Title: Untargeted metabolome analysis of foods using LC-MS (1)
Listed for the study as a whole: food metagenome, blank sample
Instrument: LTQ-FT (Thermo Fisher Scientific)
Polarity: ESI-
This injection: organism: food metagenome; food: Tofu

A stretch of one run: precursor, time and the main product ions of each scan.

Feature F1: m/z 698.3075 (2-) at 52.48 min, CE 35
415.4248 (3), 631.7814 (2), 644.7961 (9), 645.4129 (4), 653.5811 (11)
654.4973 (11), 655.8027 (3), 665.1508 (2), 667.6937 (3), 674.6759 (100)
675.3845 (58), 676.1092 (2), 676.8995 (2), 1290.6437 (4), 1291.6613 (5)
1349.7225 (6), 1350.8771 (4), 1351.5070 (5)

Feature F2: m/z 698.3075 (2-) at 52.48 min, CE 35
645.3365 (3), 654.3871 (10), 655.6038 (1), 675.2232 (100), 1291.6849 (2)
1351.6703 (2)

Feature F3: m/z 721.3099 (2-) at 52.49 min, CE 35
261.0761 (14), 271.1092 (20), 451.2891 (29), 483.3791 (33), 630.9664 (23)
653.3401 (19), 663.0512 (14), 674.2574 (14), 675.0082 (52), 676.4863 (54)
685.3082 (25), 697.3716 (86), 703.1905 (36), 957.5297 (18), 1352.5116 (18)
1395.5995 (100), 1396.7151 (78), 1397.8152 (28)

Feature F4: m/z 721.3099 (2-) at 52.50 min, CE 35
255.1652 (54), 269.0681 (55), 451.2110 (42), 635.7369 (29), 641.3769 (18)
670.3024 (41), 675.2257 (100), 676.1818 (23), 678.1036 (27), 680.5867 (18)
685.1633 (18), 702.5081 (18), 703.2516 (32), 705.8563 (30), 974.0179 (16)
1353.7560 (52), 1396.6201 (44), 1397.8270 (22)

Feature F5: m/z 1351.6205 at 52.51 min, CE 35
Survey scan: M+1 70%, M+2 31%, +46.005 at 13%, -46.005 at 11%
835.6644 (12), 877.4194 (14), 925.3394 (10), 949.3586 (14), 967.4565 (21)
1025.5754 (15), 1043.4595 (19), 1187.4943 (43), 1188.5482 (12), 1205.5327 (94)
1206.6185 (32), 1247.4866 (44), 1248.5123 (15), 1291.5621 (67), 1292.6884 (25)
1309.5286 (100), 1310.7087 (29), 1333.4658 (20)

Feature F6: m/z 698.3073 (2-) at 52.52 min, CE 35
320.0547 (2), 571.8985 (2), 623.7662 (2), 645.3845 (2), 652.2914 (1)
653.5122 (5), 654.3453 (18), 655.4299 (2), 659.3696 (2), 662.1616 (4)
665.4017 (2), 675.0104 (100), 675.9161 (7), 679.5884 (4), 692.7393 (1)
1291.5936 (4), 1350.2356 (2), 1351.6270 (5)

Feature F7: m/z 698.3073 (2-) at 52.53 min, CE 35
645.3111 (3), 654.2817 (13), 662.1639 (1), 675.2170 (100), 1290.7169 (1)
1291.6313 (4), 1351.5367 (2)

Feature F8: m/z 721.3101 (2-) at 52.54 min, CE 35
434.0651 (9), 465.4207 (12), 544.2216 (14), 545.5682 (12), 616.4061 (10)
661.2961 (16), 676.2222 (28), 678.0707 (9), 682.9981 (16), 684.8030 (44)
685.5596 (12), 697.7924 (61), 703.3994 (27), 939.4245 (23), 1352.5824 (12)
1395.5287 (100), 1396.6101 (54), 1407.9222 (9)

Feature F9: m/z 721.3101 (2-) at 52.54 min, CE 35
269.2280 (48), 352.9754 (25), 451.3141 (100), 471.3381 (15), 497.3943 (20)
527.6563 (17), 640.4010 (13), 641.1414 (13), 674.8244 (21), 678.7829 (16)
684.3124 (27), 685.4059 (65), 699.6989 (55), 702.1032 (22), 703.0007 (28)
1353.9165 (22), 1396.5597 (21), 1397.5887 (16)

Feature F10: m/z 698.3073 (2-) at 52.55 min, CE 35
519.3791 (6), 537.1444 (3), 625.3180 (2), 645.9891 (4), 653.6229 (3)
654.8642 (20), 663.4028 (3), 667.3210 (3), 675.5315 (100), 676.4060 (2)
677.7457 (6), 678.8788 (2), 680.3333 (3), 689.5764 (2), 1105.4580 (1)
1292.7208 (5), 1351.4673 (4), 1352.5425 (4)

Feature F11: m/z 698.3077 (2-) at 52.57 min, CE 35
645.3843 (2), 654.3669 (10), 662.2460 (2), 675.2630 (100), 676.2457 (1)
1291.6989 (4), 1351.2826 (2)

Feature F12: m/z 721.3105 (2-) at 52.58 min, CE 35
255.3834 (20), 269.1257 (37), 451.2781 (31), 557.2115 (13), 615.2318 (15)
622.3917 (12), 674.4367 (17), 675.0889 (19), 677.1780 (26), 678.6682 (12)
683.0504 (16), 697.3920 (36), 702.7066 (21), 703.3177 (19), 712.9957 (19)
1394.0957 (20), 1395.6730 (48), 1396.5692 (100)

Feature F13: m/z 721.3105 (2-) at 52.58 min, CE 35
224.2544 (22), 269.1256 (66), 405.1218 (24), 451.3893 (72), 571.4698 (21)
640.6198 (38), 641.4211 (37), 671.3882 (33), 676.1768 (30), 677.3819 (53)
679.5522 (36), 685.3908 (97), 699.5893 (23), 703.3561 (54), 704.2498 (27)
1395.8722 (63), 1396.6134 (100), 1397.5867 (24)

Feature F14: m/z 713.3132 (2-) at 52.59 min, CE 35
575.5425 (7), 650.4275 (14), 652.9091 (14), 667.8530 (15), 668.8763 (38)
671.9352 (7), 689.5908 (100), 690.5783 (15), 691.6059 (19), 694.5641 (31)
911.5244 (8), 956.1822 (10), 1083.5474 (9), 1353.8330 (9), 1379.7113 (18)
1380.7450 (20), 1381.7303 (18), 1390.2709 (7)

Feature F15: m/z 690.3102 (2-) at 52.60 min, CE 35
443.4009 (1), 527.3351 (1), 637.3982 (6), 638.4389 (2), 643.3458 (2)
646.3546 (27), 653.2516 (2), 654.3495 (7), 658.8313 (4), 659.9882 (3)
660.7261 (2), 666.5812 (9), 667.2739 (100), 668.0507 (13), 668.9240 (2)
1215.8190 (2), 1275.5892 (6), 1335.5704 (37)

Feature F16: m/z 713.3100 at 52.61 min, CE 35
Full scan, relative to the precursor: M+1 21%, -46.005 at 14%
431.9918 (4), 479.4809 (3), 505.8535 (3), 636.7963 (3), 639.6416 (3)
646.5496 (4), 653.3519 (7), 661.8895 (3), 668.0593 (6), 668.9468 (9)
669.5524 (12), 671.5021 (3), 674.4634 (3), 689.7045 (100), 690.4565 (6)
692.1751 (4), 694.3983 (14), 695.3331 (5)

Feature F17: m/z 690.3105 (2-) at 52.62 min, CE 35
598.3827 (2), 607.4600 (2), 616.3691 (3), 629.8419 (2), 637.1724 (13)
646.3881 (27), 653.7320 (4), 658.1014 (3), 660.3841 (2), 667.2057 (100)
667.9074 (6), 668.9913 (3), 671.0395 (2), 672.0352 (3), 1215.4519 (2)
1275.4261 (7), 1333.3495 (2), 1335.5991 (49)

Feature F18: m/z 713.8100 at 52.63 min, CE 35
464.9099 (6), 588.6949 (14), 598.7680 (11), 611.3177 (7), 641.9847 (10)
648.0497 (8), 650.4506 (8), 652.6124 (7), 653.3738 (14), 666.9949 (18)
669.2238 (15), 675.3537 (19), 681.2701 (10), 683.2934 (13), 689.8389 (100)
690.4442 (18), 692.3002 (7), 695.9561 (30)

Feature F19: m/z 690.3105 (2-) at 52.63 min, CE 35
637.2465 (4), 646.2939 (13), 667.2449 (100), 668.3414 (1), 669.3686 (1)
1275.6071 (6), 1335.5939 (8), 1336.6727 (2)

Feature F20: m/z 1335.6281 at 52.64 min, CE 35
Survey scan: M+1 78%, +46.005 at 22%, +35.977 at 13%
719.4720 (9), 763.5396 (7), 863.4136 (6), 877.3030 (7), 881.4670 (16)
925.5304 (16), 949.4664 (5), 967.4137 (29), 1009.5925 (11), 1025.4788 (24)
1027.4728 (16), 1043.5320 (18), 1171.6016 (50), 1189.6154 (100), 1231.5029 (24)
1275.4951 (47), 1293.6050 (70), 1317.4663 (45)

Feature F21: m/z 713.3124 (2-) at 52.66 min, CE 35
473.2027 (10), 574.3788 (24), 649.0225 (13), 652.8251 (19), 659.9206 (21)
666.6091 (19), 667.4655 (19), 668.1282 (15), 668.9163 (55), 677.2173 (12)
689.5041 (100), 690.3345 (21), 694.4617 (25), 695.2820 (9), 973.7433 (10)
1336.5546 (20), 1379.9757 (10), 1381.5907 (14)

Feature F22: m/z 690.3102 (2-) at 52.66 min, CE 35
492.0355 (1), 607.2903 (1), 626.6905 (3), 637.2568 (7), 643.9984 (3)
644.8117 (2), 646.4406 (32), 647.4095 (2), 653.3819 (2), 654.2401 (2)
666.6389 (9), 667.2912 (100), 668.3231 (2), 668.9373 (2), 671.3301 (2)
1215.6718 (1), 1275.7129 (9), 1335.5297 (27)

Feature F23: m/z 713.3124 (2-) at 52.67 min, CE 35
487.2153 (25), 549.3858 (35), 550.3533 (24), 611.6422 (22), 618.3879 (26)
639.1478 (23), 667.2901 (75), 668.8491 (20), 670.4608 (20), 677.7515 (27)
690.1714 (100), 690.9473 (26), 693.9761 (19), 695.5274 (50), 1015.3410 (21)
1039.6923 (21), 1380.3270 (20), 1381.6176 (22)

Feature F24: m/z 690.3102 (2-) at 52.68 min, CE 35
637.3146 (4), 646.3937 (16), 667.2194 (100), 1275.6381 (6), 1335.5319 (9)

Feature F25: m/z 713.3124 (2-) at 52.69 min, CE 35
268.1595 (13), 549.7590 (26), 597.3578 (16), 648.9330 (23), 659.7183 (26)
667.7969 (41), 669.4914 (27), 670.5190 (24), 682.3591 (34), 684.3222 (15)
690.6726 (89), 692.3700 (23), 696.2372 (100), 974.7026 (28), 1015.7200 (40)
1244.0490 (26), 1382.3016 (51), 1393.6245 (74)

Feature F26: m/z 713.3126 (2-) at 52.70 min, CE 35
496.8630 (20), 627.1037 (12), 640.4085 (8), 649.9844 (9), 651.4987 (9)
653.3776 (16), 666.2247 (9), 667.5090 (11), 669.1459 (26), 690.1917 (100)
691.4719 (10), 693.7017 (13), 695.1212 (14), 952.8516 (9), 973.5185 (18)
1015.3144 (9), 1205.0691 (8), 1336.5385 (16)

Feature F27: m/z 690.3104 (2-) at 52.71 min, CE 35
637.2955 (5), 644.3484 (1), 646.3968 (13), 667.2562 (100), 667.9395 (2)
1275.5336 (6), 1335.6029 (9), 1336.6926 (1)

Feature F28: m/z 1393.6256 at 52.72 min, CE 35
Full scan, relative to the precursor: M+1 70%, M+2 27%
877.4061 (20), 991.5243 (18), 1009.4203 (13), 1025.4019 (15), 1033.4093 (12)
1043.4614 (13), 1051.5251 (21), 1085.5598 (9), 1169.4302 (16), 1187.5200 (75)
1205.6230 (90), 1229.5386 (28), 1231.6165 (16), 1247.4988 (92), 1289.5637 (38)
1333.5133 (71), 1351.5209 (100), 1375.4473 (36)

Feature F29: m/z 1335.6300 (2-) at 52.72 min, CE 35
719.4658 (8), 835.5346 (8), 881.5908 (13), 925.6409 (11), 949.5723 (8)
967.6393 (22), 991.4886 (8), 1009.4283 (11), 1025.6024 (19), 1027.5690 (13)
1043.5632 (18), 1171.5792 (56), 1189.5022 (100), 1231.6261 (20), 1275.5226 (42)
1293.5801 (71), 1317.5183 (40), 1993.2594 (76)

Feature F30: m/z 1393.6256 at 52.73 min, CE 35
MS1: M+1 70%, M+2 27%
877.4808 (38), 1025.4510 (17), 1043.4453 (19), 1051.5577 (17), 1169.5681 (22)
1187.4956 (64), 1188.6239 (19), 1205.5142 (77), 1229.4106 (20), 1231.4636 (24)
1247.5284 (69), 1248.6102 (26), 1289.5376 (24), 1333.5093 (56), 1334.6176 (26)
1351.5374 (100), 1352.6249 (38), 1375.3958 (49)

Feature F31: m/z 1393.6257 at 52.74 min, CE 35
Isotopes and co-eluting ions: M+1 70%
817.3823 (10), 835.4550 (10), 877.5128 (27), 991.4459 (10), 1025.4908 (17)
1033.2937 (11), 1043.4788 (10), 1051.5332 (13), 1169.5967 (24), 1187.5898 (75)
1205.5625 (80), 1229.5139 (18), 1231.4713 (13), 1247.5708 (75), 1289.4258 (24)
1333.6458 (66), 1351.6438 (100), 1375.4558 (25)

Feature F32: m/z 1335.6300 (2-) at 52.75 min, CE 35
719.4643 (7), 749.3704 (4), 763.5303 (6), 877.4951 (4), 881.4667 (12)
925.5953 (14), 949.4362 (8), 967.4628 (34), 1009.6328 (17), 1025.5457 (17)
1027.5497 (14), 1043.6201 (24), 1171.5215 (60), 1189.5205 (100), 1231.4216 (25)
1275.5785 (34), 1293.6637 (76), 1317.4937 (39)

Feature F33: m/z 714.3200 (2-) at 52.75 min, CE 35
329.1368 (22), 491.2297 (17), 581.9520 (25), 612.8340 (33), 618.2830 (26)
651.1546 (24), 653.4395 (17), 668.1978 (20), 669.8351 (27), 690.0627 (42)
692.6469 (30), 696.0571 (21), 973.4634 (47), 1016.6417 (14), 1069.5701 (25)
1382.5984 (28), 1392.2455 (26), 1393.5385 (100)

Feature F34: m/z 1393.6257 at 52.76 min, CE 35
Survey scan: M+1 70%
877.4286 (51), 1033.3823 (17), 1169.5420 (21), 1187.5049 (54), 1188.5601 (28)
1205.5496 (68), 1206.6128 (30), 1229.4977 (25), 1231.5544 (27), 1247.5317 (80)
1248.5570 (25), 1289.3865 (33), 1290.3964 (17), 1333.5933 (64), 1334.5176 (41)
1351.5781 (100), 1352.6714 (57), 1375.4657 (46)

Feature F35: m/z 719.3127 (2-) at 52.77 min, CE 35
666.2233 (1), 674.6063 (3), 675.2805 (4), 688.6061 (2), 695.1955 (2)
696.3328 (12), 697.3109 (2), 1393.5382 (100)

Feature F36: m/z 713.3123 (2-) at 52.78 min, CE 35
485.2498 (17), 515.2859 (15), 569.8804 (42), 640.2444 (14), 666.5125 (33)
667.7188 (22), 669.4683 (18), 687.5016 (25), 691.2459 (100), 692.3578 (30)
693.8737 (13), 695.3503 (70), 696.2354 (21), 895.8008 (16), 973.5979 (13)
1156.6841 (27), 1351.5690 (13), 1392.6210 (28)

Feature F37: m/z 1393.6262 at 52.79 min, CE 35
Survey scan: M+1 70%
817.4447 (11), 835.4896 (12), 877.4986 (25), 991.4353 (8), 1025.4156 (14)
1033.4028 (13), 1043.5576 (10), 1051.5549 (10), 1169.6644 (14), 1187.6462 (55)
1205.5369 (77), 1229.5916 (20), 1231.6958 (17), 1247.4893 (74), 1289.5638 (29)
1333.6506 (54), 1351.5701 (100), 1375.6323 (19)

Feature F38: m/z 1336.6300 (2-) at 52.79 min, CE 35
925.5304 (15), 967.3739 (29), 968.6097 (19), 1009.4941 (15), 1025.5787 (20)
1027.5585 (18), 1171.5992 (46), 1172.7144 (29), 1189.5128 (100), 1190.6494 (56)
1231.4744 (23), 1232.5215 (16), 1275.5298 (38), 1276.5879 (24), 1293.5262 (83)
1294.6573 (64), 1317.5127 (40), 1318.5029 (28)

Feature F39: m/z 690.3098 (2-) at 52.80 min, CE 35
373.0992 (2), 424.8587 (5), 433.3112 (2), 630.5736 (2), 637.6136 (4)
646.7209 (17), 648.6264 (2), 661.1943 (2), 667.6406 (100), 668.4401 (4)
669.5166 (3), 671.2764 (5), 672.8674 (4), 673.4888 (8), 1275.2324 (3)
1276.2908 (4), 1335.8622 (11), 1336.8331 (7)

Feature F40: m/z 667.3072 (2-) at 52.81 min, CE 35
544.5201 (1), 598.3638 (8), 607.3252 (5), 616.3135 (17), 625.5399 (3)
636.5385 (2), 637.2592 (12), 646.3026 (100), 957.4932 (3), 1215.5660 (7)
1275.5129 (13)

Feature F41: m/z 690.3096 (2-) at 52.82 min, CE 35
392.7102 (1), 419.1603 (3), 607.4820 (4), 637.6856 (2), 646.7877 (15)
653.9955 (1), 656.9141 (2), 661.6766 (2), 667.6280 (100), 669.6667 (6)
672.3257 (4), 673.2955 (9), 681.9232 (3), 1011.7119 (1), 1275.5641 (4)
1276.9075 (2), 1335.7368 (6), 1336.8447 (5)

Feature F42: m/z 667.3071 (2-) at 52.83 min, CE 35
544.3066 (2), 598.4708 (8), 607.3513 (6), 614.4918 (1), 616.4246 (11)
625.3937 (3), 636.5907 (3), 637.2772 (14), 646.3193 (100), 957.6567 (3)
1089.5079 (1), 1215.6373 (7), 1233.3324 (1), 1275.5748 (14)

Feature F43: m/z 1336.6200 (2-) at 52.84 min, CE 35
925.5193 (25), 967.4918 (36), 968.4877 (18), 1009.4387 (19), 1025.5001 (20)
1027.5376 (20), 1043.4908 (19), 1171.5400 (59), 1172.5886 (27), 1189.5808 (100)
1190.6304 (46), 1231.4956 (24), 1275.5786 (32), 1276.5576 (22), 1293.5558 (98)
1294.5856 (47), 1317.5326 (56), 1318.6299 (24)

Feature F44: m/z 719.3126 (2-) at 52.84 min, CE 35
579.1840 (1), 657.0187 (1), 666.8644 (1), 673.0485 (5), 675.1826 (10)
676.0103 (1), 696.1760 (11), 700.2439 (1), 701.3607 (2), 915.6810 (1)
1393.5980 (100)

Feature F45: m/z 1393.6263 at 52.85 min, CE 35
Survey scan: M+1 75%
877.4393 (37), 1025.6213 (18), 1051.5027 (24), 1169.6316 (23), 1187.5410 (54)
1188.6123 (21), 1205.5312 (81), 1206.4802 (24), 1229.4358 (17), 1231.5823 (19)
1247.5146 (100), 1248.4719 (25), 1289.4252 (27), 1333.5458 (65), 1334.6353 (20)
1351.6249 (86), 1352.6553 (37), 1375.5540 (46)

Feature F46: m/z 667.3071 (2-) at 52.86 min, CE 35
598.4805 (8), 607.2658 (6), 616.3692 (12), 625.4710 (2), 637.2670 (12)
646.3461 (100), 957.4893 (3), 1197.5146 (1), 1215.5380 (8), 1233.6249 (2)
1275.4645 (11)

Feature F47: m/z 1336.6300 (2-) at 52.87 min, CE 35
881.5573 (16), 925.4901 (26), 967.4155 (25), 968.4978 (15), 1009.4176 (18)
1025.5452 (20), 1043.5071 (20), 1171.4945 (62), 1172.5220 (24), 1189.5607 (100)
1190.6379 (54), 1231.4963 (16), 1275.5713 (40), 1276.5785 (25), 1293.5667 (83)
1294.6874 (53), 1317.4331 (43), 1318.5234 (25)

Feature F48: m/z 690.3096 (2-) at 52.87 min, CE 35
374.3867 (4), 398.2100 (3), 604.2353 (4), 610.2441 (6), 614.4504 (4)
636.3802 (10), 637.8907 (3), 646.7982 (31), 659.2792 (3), 660.2507 (14)
667.2708 (19), 667.8939 (100), 673.0372 (14), 673.6901 (3), 1215.5381 (4)
1276.0743 (3), 1276.9374 (7), 1336.6755 (24)

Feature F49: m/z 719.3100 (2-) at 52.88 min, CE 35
447.5890 (2), 473.4433 (1), 572.4099 (1), 594.1257 (1), 666.1716 (3)
673.2397 (7), 675.2139 (5), 683.2590 (2), 685.3042 (2), 696.2595 (12)
697.3941 (3), 700.5231 (3), 1169.1018 (1), 1393.5280 (100)

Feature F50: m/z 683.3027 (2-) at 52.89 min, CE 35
207.9508 (8), 313.1738 (50), 343.1105 (48), 397.3036 (8), 408.5424 (8)
471.0940 (10), 497.4333 (20), 503.6291 (9), 623.3447 (9), 632.3461 (8)
637.5651 (38), 639.4667 (45), 647.4839 (11), 659.9042 (100), 661.1107 (8)
661.8654 (58), 662.4920 (17), 665.2821 (43)

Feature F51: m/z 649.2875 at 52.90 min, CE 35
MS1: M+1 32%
320.2042 (4), 335.1842 (2), 374.3236 (4), 416.2905 (5), 460.3189 (14)
480.3317 (2), 492.2424 (97), 513.3026 (3), 531.4138 (2), 545.2198 (1)
555.5136 (4), 557.2914 (8), 572.3644 (1), 573.3982 (4), 589.2785 (44)
599.3272 (32), 617.2910 (100), 631.2569 (67)

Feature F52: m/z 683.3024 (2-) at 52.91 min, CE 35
313.1517 (26), 343.1235 (29), 395.1930 (9), 397.0455 (18), 517.2817 (9)
609.4330 (12), 623.5504 (11), 639.3934 (69), 644.9610 (17), 647.2181 (28)
651.3965 (11), 653.2209 (31), 660.0519 (100), 662.3135 (16), 663.1114 (11)
665.3734 (29), 866.5279 (8), 1262.4696 (13)

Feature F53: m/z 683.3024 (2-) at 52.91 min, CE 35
313.1550 (4), 343.2054 (5), 397.2202 (1), 630.3672 (4), 639.3745 (9)
647.3795 (1), 660.2293 (100), 661.4139 (1), 662.4702 (3), 665.2526 (2)
666.0997 (1), 1201.6389 (1), 1261.6464 (2)

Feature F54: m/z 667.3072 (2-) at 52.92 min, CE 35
598.4658 (8), 607.3670 (4), 616.3504 (8), 625.4194 (2), 637.2380 (13)
637.9318 (1), 646.4468 (100), 957.5646 (2), 1215.5685 (7), 1216.4139 (1)
1275.5627 (12), 1276.6066 (1)

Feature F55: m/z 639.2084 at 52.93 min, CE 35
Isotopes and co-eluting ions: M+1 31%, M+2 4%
223.1732 (2), 241.1667 (6), 253.0727 (100), 265.0984 (2), 283.2192 (2)
307.2321 (2), 325.0702 (3), 333.3789 (2), 367.1506 (1), 385.1895 (24)
485.2465 (2), 537.3849 (5), 578.2393 (2), 599.5960 (2), 608.4019 (4)
609.3734 (9), 617.4689 (8), 618.4416 (11)

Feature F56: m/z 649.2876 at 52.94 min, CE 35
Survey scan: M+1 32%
320.3061 (2), 374.3448 (3), 416.3784 (4), 420.2422 (1), 460.2654 (12)
480.3001 (2), 492.2785 (100), 513.3365 (3), 555.4528 (3), 557.4085 (8)
572.3414 (2), 573.3860 (5), 589.3069 (36), 599.3326 (30), 616.1766 (4)
617.3429 (97), 630.7026 (3), 631.3324 (62)

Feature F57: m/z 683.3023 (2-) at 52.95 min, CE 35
313.2502 (46), 315.2940 (19), 343.1551 (35), 493.4774 (15), 560.3743 (22)
632.3702 (45), 638.5234 (18), 639.3802 (36), 647.0803 (49), 652.7919 (16)
653.5376 (20), 659.6447 (80), 660.3256 (99), 661.3790 (29), 662.2962 (100)
665.0492 (17), 665.7648 (15), 1320.5808 (17)

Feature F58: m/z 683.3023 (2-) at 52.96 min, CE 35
313.0947 (4), 343.1219 (2), 397.1588 (1), 478.9354 (1), 560.3890 (1)
614.4562 (1), 630.3105 (2), 632.4245 (1), 639.4093 (8), 651.1531 (2)
653.2681 (1), 660.2162 (100), 662.3990 (10), 663.1292 (1), 664.3083 (1)
665.2247 (2), 1261.6119 (5), 1321.4927 (1)

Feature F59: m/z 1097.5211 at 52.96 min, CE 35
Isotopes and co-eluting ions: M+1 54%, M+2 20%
471.4387 (5), 539.3723 (3), 597.3846 (2), 629.2578 (2), 655.5203 (2)
747.4100 (2), 755.5084 (3), 765.5986 (4), 791.4125 (1), 801.7137 (1)
809.5450 (43), 835.5436 (76), 891.5663 (1), 917.5376 (56), 935.5341 (100)
1023.8250 (3), 1060.6804 (4), 1079.5979 (4)

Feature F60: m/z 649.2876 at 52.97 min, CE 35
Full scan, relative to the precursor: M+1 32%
416.2852 (3), 460.2470 (12), 461.3815 (9), 492.2629 (100), 493.2451 (55)
513.2670 (3), 556.6215 (3), 557.3788 (4), 558.3779 (5), 573.4122 (4)
589.3163 (34), 590.3093 (24), 599.3471 (21), 600.3702 (22), 617.3497 (84)
618.3304 (72), 631.3030 (61), 632.2917 (46)
